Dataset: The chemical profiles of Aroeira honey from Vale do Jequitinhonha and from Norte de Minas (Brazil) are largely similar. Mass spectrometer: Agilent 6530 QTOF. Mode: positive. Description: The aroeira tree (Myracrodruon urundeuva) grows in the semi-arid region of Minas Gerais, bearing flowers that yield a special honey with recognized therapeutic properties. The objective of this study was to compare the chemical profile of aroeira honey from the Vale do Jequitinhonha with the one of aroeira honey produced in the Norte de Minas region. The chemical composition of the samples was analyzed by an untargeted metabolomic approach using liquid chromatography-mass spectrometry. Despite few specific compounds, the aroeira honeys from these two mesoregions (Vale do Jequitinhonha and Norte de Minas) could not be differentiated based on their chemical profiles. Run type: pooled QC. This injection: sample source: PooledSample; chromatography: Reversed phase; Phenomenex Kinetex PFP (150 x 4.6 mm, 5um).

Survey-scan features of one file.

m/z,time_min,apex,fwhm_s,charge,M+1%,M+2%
158.060,10.02,5.7e3,5,-,-,-
130.065,10.02,5.5e3,20,1,13,-
307.144,10.03,6.8e3,5,1,28,-
317.121,10.04,1.3e4,5,-,-,-
106.065,10.05,6.9e3,5,-,-,-
397.140,10.08,8.2e3,4,1,33,-
170.057,10.09,1.6e4,3,1,12,-
121.064,10.10,1.5e4,6,1,14,-
271.087,10.10,7.3e3,4,1,20,-
355.173,10.11,8.5e3,4,1,15,-
339.135,10.13,7.3e5,4,1,21,3
351.105,10.13,3.5e4,7,1,19,5
361.116,10.13,2.1e4,4,1,25,6
293.129,10.13,9.7e3,4,1,22,-
175.086,10.13,7.0e3,4,1,16,-
409.183,10.14,2.3e4,4,1,21,5
194.081,10.14,5.2e3,4,-,-,-
481.263,10.16,1.5e4,4,1,20,-
120.081,10.16,1.4e4,4,-,-,-
351.140,10.18,7.5e3,3,-,-,-
180.101,10.18,6.0e3,4,-,-,-
106.065,10.20,8.9e3,6,-,-,-
309.160,10.20,5.5e3,4,-,-,-
371.168,10.22,1.3e4,6,1,21,-
121.051,10.24,6.3e3,6,-,-,-
211.130,10.28,2.1e4,4,1,12,-
269.128,10.28,8.5e3,4,-,-,-
337.090,10.29,1.1e4,7,-,-,-
207.138,10.30,1.8e4,5,1,19,-
172.039,10.30,1.1e4,5,1,15,-
324.123,10.30,9.2e3,4,1,26,6
149.096,10.30,8.8e3,4,-,-,-
247.130,10.31,1.9e4,4,1,15,-
349.125,10.31,1.2e4,17,-,-,-
123.080,10.31,1.0e4,5,1,11,-
158.060,10.31,6.9e3,5,-,-,-
421.204,10.33,1.1e4,4,1,18,-
121.063,10.34,1.4e4,4,-,-,-
226.097,10.34,1.4e4,4,1,19,-
356.110,10.34,5.5e3,4,1,37,-
213.102,10.39,9.0e3,4,1,21,-
195.092,10.39,6.6e3,5,1,19,-
283.108,10.40,8.8e3,4,1,15,-
207.137,10.42,8.9e3,7,1,17,-
149.095,10.43,6.5e3,5,-,-,-
120.080,10.44,6.8e3,5,-,-,-
525.288,10.46,1.2e4,4,1,30,-
351.142,10.46,7.2e3,4,1,25,20
213.043,10.47,7.9e3,7,1,13,-
183.091,10.47,7.2e3,7,-,-,-
247.130,10.48,1.2e4,5,1,17,-
116.107,10.49,9.8e4,10,1,8,-
361.147,10.50,8.9e3,5,1,20,-
121.051,10.52,5.9e3,13,-,-,-
317.157,10.57,5.7e3,7,-,-,-
239.089,10.61,5.0e4,4,1,12,-
173.080,10.61,1.1e4,5,1,13,-
217.107,10.61,7.0e3,5,-,-,-
121.064,10.65,7.4e4,4,1,9,-
149.058,10.65,1.6e4,5,1,12,-
205.016,10.65,1.1e4,4,1,15,-
251.021,10.65,8.4e3,4,1,14,-
465.230,10.65,8.1e3,4,1,26,-
355.172,10.68,1.0e4,10,1,23,-
209.114,10.70,6.2e3,5,-,-,-
135.043,10.72,7.6e3,6,1,12,-
569.314,10.72,7.4e3,4,1,29,-
189.022,10.73,1.5e4,4,1,11,-
241.044,10.73,9.1e3,5,1,11,-
314.128,10.73,7.7e3,5,-,-,-
431.101,10.73,6.8e3,4,1,27,-
133.064,10.73,6.3e3,5,-,-,-
207.031,10.73,6.2e3,4,1,12,-
235.027,10.74,1.1e4,5,1,10,-
137.059,10.74,8.2e3,4,1,9,-
317.156,10.77,7.4e3,8,-,-,-
148.074,10.77,7.1e3,4,-,-,-
283.107,10.77,1.5e4,4,1,19,-
130.064,10.77,1.3e4,5,1,12,-
315.135,10.77,5.4e3,7,1,20,-
267.112,10.77,5.4e3,22,-,-,-
106.064,10.79,8.6e3,4,-,-,-
922.011,10.81,1.5e4,32,1,23,5
245.114,10.85,1.1e4,4,1,14,-
205.121,10.85,7.7e3,4,1,14,-
121.059,10.85,6.3e3,4,-,-,-
223.132,10.86,2.5e4,4,1,15,-
243.120,10.87,7.4e3,12,-,-,-
405.172,10.87,6.7e3,5,1,24,-
106.064,10.91,6.8e3,3,-,-,-
455.180,10.92,1.1e4,5,1,31,8
121.050,10.93,6.0e3,27,-,-,-
509.257,10.94,6.7e3,4,1,23,-
385.146,10.97,1.8e4,10,1,19,-
284.127,10.97,5.2e3,4,-,-,-
303.120,10.99,6.7e4,4,1,17,3
123.079,10.99,1.6e4,4,1,10,-
165.090,10.99,1.0e4,5,1,14,-
319.085,10.99,5.4e3,4,-,-,-
263.127,10.99,5.9e3,5,-,-,-
247.130,11.04,7.0e3,5,1,23,-
397.139,11.09,5.9e3,4,1,26,-
487.215,11.10,2.3e4,4,1,26,5
385.146,11.13,1.9e4,8,1,24,-
185.114,11.15,1.3e4,7,1,12,-
273.167,11.17,1.0e4,10,-,-,-
353.156,11.19,4.0e4,5,1,20,4
293.128,11.19,1.2e4,5,1,25,-
683.325,11.19,1.2e4,3,1,32,12
369.132,11.20,7.9e3,4,1,21,-
387.162,11.21,9.5e3,6,1,19,-
501.187,11.22,1.3e4,5,1,26,6
267.062,11.23,7.2e3,38,1,24,-
393.188,11.24,1.2e4,8,1,24,-
355.172,11.35,5.1e4,5,1,16,5
455.180,11.38,1.3e4,4,1,23,-
371.163,11.40,1.0e4,8,1,28,8
393.186,11.41,1.9e4,5,1,24,-
387.160,11.41,8.3e3,7,1,31,-
121.062,11.42,1.6e5,5,1,10,-
371.078,11.42,7.9e4,4,1,20,4
205.015,11.42,6.7e4,5,1,10,2
355.101,11.42,2.5e4,4,1,33,24
251.020,11.42,1.9e4,4,1,13,-
230.064,11.42,1.5e4,5,-,-,-
413.264,11.42,8.4e3,10,-,-,-
537.141,11.42,6.5e3,4,1,34,-
387.051,11.42,5.4e3,4,1,23,-
393.060,11.42,9.8e3,4,1,27,-
193.117,11.42,9.4e3,4,1,16,-
375.145,11.42,8.6e3,4,-,-,-
211.031,11.42,7.3e3,4,-,-,-
262.014,11.42,6.5e3,5,1,25,-
246.041,11.42,5.8e3,5,-,-,-
375.147,11.43,8.7e3,4,-,-,-
235.043,11.43,6.7e3,5,-,-,-
265.094,11.46,3.8e4,4,1,19,-
218.208,11.48,7.0e3,4,-,-,-
118.062,11.49,2.3e5,5,1,9,-
146.057,11.49,1.0e5,4,1,11,-
117.054,11.49,1.9e4,4,-,-,-
281.172,11.51,1.5e4,5,1,19,-
283.142,11.53,5.4e3,5,-,-,-
314.136,11.56,2.1e4,4,1,28,5
268.129,11.57,8.9e3,4,1,21,-
415.162,11.58,4.7e4,4,1,21,5
227.056,11.58,4.4e4,6,1,12,3
399.184,11.58,3.0e4,4,1,30,21
125.093,11.58,1.4e4,5,1,14,-
139.003,11.58,1.2e4,5,1,9,-
209.045,11.58,1.1e4,5,1,12,-
437.144,11.58,9.1e3,3,1,21,13
243.028,11.58,7.7e3,6,-,-,-
603.268,11.58,5.8e3,3,1,29,-
107.082,11.58,5.5e3,5,-,-,-
211.089,11.59,2.2e4,5,1,11,-
233.073,11.59,2.2e4,4,1,11,-
225.018,11.59,6.6e3,5,1,13,16
107.072,11.62,6.9e3,117,-,-,-
211.062,11.68,8.1e3,5,-,-,-
109.098,11.69,7.0e3,5,1,13,-
130.119,11.70,1.8e4,5,1,9,-
277.132,11.73,5.2e3,5,1,26,-
293.126,11.77,1.2e4,5,1,20,-
393.113,11.78,5.4e3,4,1,20,-
106.062,11.79,5.9e3,5,-,-,-
216.047,11.80,9.7e3,4,-,-,-
247.998,11.80,7.7e3,4,1,20,-
190.998,11.80,6.8e4,4,1,10,2
135.041,11.80,5.8e4,4,1,10,-
343.046,11.80,3.0e4,3,1,18,-
327.068,11.80,1.1e4,3,-,-,-
153.052,11.80,7.2e3,4,-,-,-
237.004,11.80,6.0e3,4,-,-,-
250.036,11.80,5.9e3,4,-,-,-
234.058,11.80,5.2e3,4,-,-,-
109.062,11.81,1.6e4,8,1,12,-
121.048,11.81,5.5e3,12,-,-,-
321.121,11.82,6.3e3,5,1,24,-
267.117,11.83,2.4e4,4,1,15,-
369.149,11.83,6.3e3,4,1,20,17
283.083,11.83,5.5e3,4,-,-,-
347.082,11.85,6.3e3,53,-,-,-
345.149,11.87,1.4e4,6,1,20,-
137.056,11.87,7.5e3,5,1,14,-
121.048,11.91,5.4e3,10,-,-,-
301.138,11.94,7.0e4,6,1,17,3
149.020,11.94,6.3e4,7,1,9,1
922.011,11.95,2.0e4,12,1,25,4
106.062,11.95,6.4e3,6,-,-,-
122.095,11.96,2.9e4,125,-,-,-
351.093,11.96,6.5e3,33,-,-,-
265.140,11.96,6.3e3,4,1,20,-
309.128,11.96,6.2e3,4,-,-,-
315.149,11.96,5.3e3,7,1,34,-
375.196,11.97,8.8e3,10,-,-,-
323.136,11.98,5.1e4,4,1,22,5
178.083,11.98,1.1e4,4,1,15,-
277.131,11.98,9.6e3,5,1,21,-
132.078,11.98,6.6e3,4,1,18,-
305.126,11.98,5.5e3,5,1,27,-
334.104,12.00,1.7e4,51,-,-,-
333.102,12.02,7.6e4,53,-,-,-
347.117,12.02,8.4e3,35,-,-,-
335.135,12.02,7.3e3,3,1,25,-
367.162,12.02,6.0e3,3,-,-,-
377.108,12.03,8.8e3,3,1,20,-
125.986,12.05,1.7e4,7,-,-,-
135.044,12.06,5.6e3,6,-,-,-
141.958,12.07,2.5e4,5,1,11,14
308.089,12.08,2.8e4,5,1,25,7
211.094,12.08,7.7e3,5,1,11,-
355.128,12.08,7.0e3,8,1,23,-
267.062,12.09,2.1e4,5,1,13,-
122.096,12.10,1.3e4,6,-,-,-
243.087,12.12,2.1e4,7,1,17,-
265.069,12.12,1.2e4,5,1,17,-
301.141,12.12,1.2e4,6,-,-,-
128.950,12.14,8.7e3,2,-,-,-
172.977,12.15,8.8e3,7,-,-,-
